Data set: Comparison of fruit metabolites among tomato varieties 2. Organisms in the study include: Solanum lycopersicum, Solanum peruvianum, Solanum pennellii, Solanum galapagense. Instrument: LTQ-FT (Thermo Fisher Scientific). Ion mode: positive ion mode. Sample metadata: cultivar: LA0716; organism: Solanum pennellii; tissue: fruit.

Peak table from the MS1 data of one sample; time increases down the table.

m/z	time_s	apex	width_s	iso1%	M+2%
810.881	277	3.7e4	15	-	-
811.383	277	1.4e4	11	-	-
265.955	279	5.1e4	16	-	-
553.603	285	2.0e4	20	70	-
570.332	285	1.7e4	20	-	-
829.903	285	1.6e4	15	57	-
267.952	287	5.0e4	18	-	-
1140.664	287	1.5e4	77	-	-
1217.578	289	1.8e4	20	-	-
415.200	289	1.3e4	23	-	-
1115.075	289	1.2e4	21	-	-
1101.716	290	5.0e4	28	-	-
1124.687	292	2.8e4	77	-	-
311.997	294	1.1e5	6	-	-
1119.734	295	1.2e4	64	-	-
610.274	297	5.4e4	85	-	-
810.380	297	4.4e4	13	83	-
269.948	297	1.7e4	52	-	-
1102.705	298	4.6e4	54	-	-
1217.559	298	2.7e4	56	74	30
811.903	298	2.0e4	23	-	-
1139.659	298	1.6e4	71	-	-
834.915	298	1.3e4	59	-	-
1360.765	298	1.3e4	13	-	-
1115.060	300	1.8e4	54	-	-
376.039	305	6.2e4	75	-	-
309.995	307	7.2e4	20	15	8
378.036	307	5.8e4	18	-	-
267.951	307	5.5e4	31	-	-
309.005	307	5.2e4	21	-	-
818.917	307	4.6e4	20	-	-
553.597	307	2.3e4	20	-	-
540.948	307	1.2e4	26	-	-
415.198	307	1.2e4	25	-	-
834.411	307	1.2e4	23	-	-
570.326	308	2.3e4	41	-	-
265.954	310	5.5e4	34	-	-
235.183	310	2.2e4	7	-	-
380.033	310	2.2e4	21	-	-
1361.264	312	1.3e4	28	82	-
